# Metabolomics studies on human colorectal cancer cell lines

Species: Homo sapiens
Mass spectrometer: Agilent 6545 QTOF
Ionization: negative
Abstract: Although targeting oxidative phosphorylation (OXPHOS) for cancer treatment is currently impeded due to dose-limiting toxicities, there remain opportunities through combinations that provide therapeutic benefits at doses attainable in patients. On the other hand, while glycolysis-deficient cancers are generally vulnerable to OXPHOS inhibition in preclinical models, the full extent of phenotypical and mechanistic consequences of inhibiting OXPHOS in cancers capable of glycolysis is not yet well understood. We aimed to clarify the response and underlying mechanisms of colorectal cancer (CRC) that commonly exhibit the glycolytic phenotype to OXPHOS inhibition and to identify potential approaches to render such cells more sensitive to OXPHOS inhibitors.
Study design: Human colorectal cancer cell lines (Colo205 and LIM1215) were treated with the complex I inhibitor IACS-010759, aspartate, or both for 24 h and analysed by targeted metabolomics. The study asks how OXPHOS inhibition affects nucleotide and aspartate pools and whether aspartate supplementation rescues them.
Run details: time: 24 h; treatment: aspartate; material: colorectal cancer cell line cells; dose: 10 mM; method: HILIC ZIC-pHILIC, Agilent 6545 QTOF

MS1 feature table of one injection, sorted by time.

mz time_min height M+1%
137.936 15.12 2.2e3 -
352.098 15.13 9.9e3 -
163.024 15.13 3.8e3 -
383.137 15.14 2.4e3 -
406.901 15.15 2.3e3 -
189.036 15.16 3.1e3 -
155.962 15.18 3.2e3 -
189.076 15.19 2.7e3 -
156.959 15.19 2.6e3 -
292.891 15.20 8.8e3 -
164.038 15.20 7.2e3 -
166.069 15.20 3.5e3 -
314.930 15.20 2.3e3 -
526.067 15.20 2.3e3 -
189.032 15.21 3.4e3 -
161.053 15.21 3.2e3 -
336.919 15.21 2.5e3 -
477.728 15.21 2.3e3 -
313.952 15.22 5.0e3 -
326.031 15.22 4.1e3 -
252.059 15.22 2.4e3 -
173.974 15.23 6.3e3 -
294.902 15.23 2.2e3 -
292.911 15.24 4.7e3 -
164.054 15.24 3.8e3 -
122.983 15.24 3.1e3 -
338.003 15.24 2.8e3 -
444.996 15.24 2.8e3 -
234.923 15.25 3.5e3 -
310.922 15.25 2.7e3 -
494.992 15.25 2.3e3 -
156.946 15.27 3.9e3 -
161.056 15.27 3.8e3 -
138.941 15.27 2.5e3 -
204.913 15.28 2.6e3 -
391.907 15.28 2.1e3 -
155.947 15.29 5.9e3 -
127.040 15.29 4.6e3 -
111.003 15.29 2.2e3 -
313.931 15.30 1.1e4 -
233.039 15.30 3.0e3 -
526.065 15.30 2.4e3 -
293.891 15.30 2.3e3 -
136.951 15.31 6.7e3 -
418.098 15.31 3.9e3 -
411.090 15.31 3.4e3 43
172.019 15.31 2.4e3 -
174.957 15.32 9.3e3 -
336.898 15.32 4.9e3 -
165.056 15.33 1.2e4 -
127.026 15.33 8.7e3 -
214.090 15.33 3.7e3 -
311.187 15.33 3.2e3 -
228.931 15.33 2.8e3 -
603.988 15.33 2.5e3 -
280.103 15.34 3.8e3 -
326.037 15.34 3.6e3 -
156.949 15.34 3.2e3 -
416.111 15.34 3.1e3 -
345.000 15.34 3.0e3 -
242.052 15.36 3.1e3 -
325.205 15.36 2.9e3 -
294.900 15.37 2.3e3 -
353.079 15.38 6.7e3 -
310.902 15.38 5.3e3 -
190.998 15.38 2.3e3 -
188.955 15.40 2.6e3 -
133.992 15.40 2.5e3 -
191.066 15.41 6.4e3 -
382.571 15.41 3.0e3 -
111.001 15.41 2.6e3 -
435.106 15.43 5.9e3 -
194.906 15.43 3.3e3 -
347.057 15.46 2.4e3 -
205.071 15.47 3.3e3 -
290.109 15.48 3.8e3 -
161.061 15.48 2.7e3 -
196.903 15.49 2.3e3 -
290.087 15.50 8.0e3 -
168.852 15.50 5.6e3 -
287.911 15.50 5.1e3 -
168.836 15.51 1.1e4 -
89.025 15.51 8.9e3 -
174.828 15.51 6.7e3 -
89.037 15.51 4.7e3 -
113.025 15.51 3.7e3 -
174.844 15.51 3.6e3 -
364.888 15.51 3.4e3 -
268.012 15.51 2.3e3 -
111.003 15.51 2.3e3 -
170.848 15.52 7.8e3 -
179.072 15.52 6.5e3 -
326.061 15.52 5.2e3 -
418.099 15.52 3.5e3 -
212.930 15.54 3.0e3 -
336.919 15.54 2.3e3 -
603.987 15.54 2.2e3 -
172.847 15.55 6.2e3 -
664.115 15.55 3.4e3 38
483.733 15.55 2.3e3 -
211.949 15.55 2.2e3 -
209.951 15.56 4.2e3 -
287.930 15.56 2.9e3 -
383.550 15.56 2.4e3 -
434.122 15.56 2.4e3 -
60.010 15.57 4.3e3 -
211.931 15.57 4.1e3 -
283.049 15.57 4.1e3 -
331.001 15.57 2.5e3 -
216.054 15.58 4.1e3 -
282.035 15.58 3.1e3 -
309.122 15.58 2.6e3 -
789.087 15.58 2.5e3 -
360.009 15.58 2.2e3 -
214.072 15.59 7.4e3 -
218.033 15.59 3.6e3 -
87.020 15.59 3.1e3 -
170.997 15.60 8.5e3 -
283.029 15.60 8.1e3 14
373.082 15.60 3.6e3 -
94.937 15.60 2.9e3 -
113.037 15.60 2.3e3 -
92.928 15.62 7.9e3 -
258.940 15.62 5.2e3 -
92.940 15.62 4.3e3 -
258.981 15.62 4.2e3 -
189.038 15.62 3.7e3 -
205.035 15.62 2.7e3 -
259.000 15.62 2.6e3 -
319.005 15.62 2.3e3 -
161.061 15.62 2.2e3 -
179.035 15.63 4.6e3 -
330.918 15.63 4.5e3 -
810.066 15.63 3.6e3 -
255.821 15.63 3.5e3 -
368.059 15.63 3.2e3 -
788.086 15.64 7.6e3 -
367.104 15.64 2.9e3 -
319.007 15.64 2.7e3 -
143.035 15.64 2.5e3 -
382.570 15.65 1.0e4 31
361.006 15.65 9.3e3 24
94.925 15.65 6.9e3 -
120.053 15.65 4.9e3 -
361.028 15.65 4.2e3 -
87.009 15.65 3.5e3 -
257.819 15.65 3.5e3 -
342.046 15.65 3.1e3 -
162.839 15.65 3.0e3 -
426.078 15.65 2.5e3 -
462.092 15.65 2.3e3 -
195.811 15.66 8.2e3 -
344.040 15.66 5.5e3 -
312.907 15.66 5.1e3 -
164.035 15.66 5.1e3 -
195.828 15.66 4.0e3 -
208.025 15.66 3.1e3 -
154.052 15.66 2.7e3 -
164.051 15.66 2.4e3 -
331.071 15.66 2.2e3 -
258.921 15.67 9.6e3 -
434.098 15.67 5.9e3 -
199.804 15.67 5.4e3 -
257.937 15.67 4.5e3 -
253.017 15.67 4.3e3 -
260.980 15.67 4.1e3 -
347.127 15.67 2.9e3 -
314.904 15.67 2.7e3 -
167.836 15.67 2.6e3 -
260.998 15.67 2.4e3 -
197.807 15.68 9.8e3 -
197.824 15.68 5.1e3 -
160.842 15.68 3.5e3 -
312.928 15.68 2.6e3 -
494.992 15.68 2.5e3 -
526.114 15.68 2.4e3 -
461.972 15.68 2.4e3 -
251.030 15.68 2.4e3 -
332.915 15.68 2.3e3 -
311.911 15.68 2.2e3 -
132.868 15.69 1.0e4 -
132.882 15.69 5.8e3 -
252.998 15.69 3.6e3 -
416.111 15.69 2.9e3 -
726.102 15.69 2.7e3 -
191.083 15.69 2.7e3 -
199.822 15.69 2.6e3 -
160.033 15.69 2.2e3 -
404.014 15.71 1.1e4 20
288.974 15.71 6.0e3 -
136.863 15.71 4.8e3 -
138.001 15.71 4.5e3 -
655.159 15.71 4.1e3 30
526.038 15.71 3.6e3 -
325.204 15.71 3.3e3 -
353.100 15.71 3.3e3 -
526.066 15.71 3.1e3 -
307.059 15.71 2.6e3 -
111.004 15.71 2.4e3 -
252.033 15.72 1.1e4 -
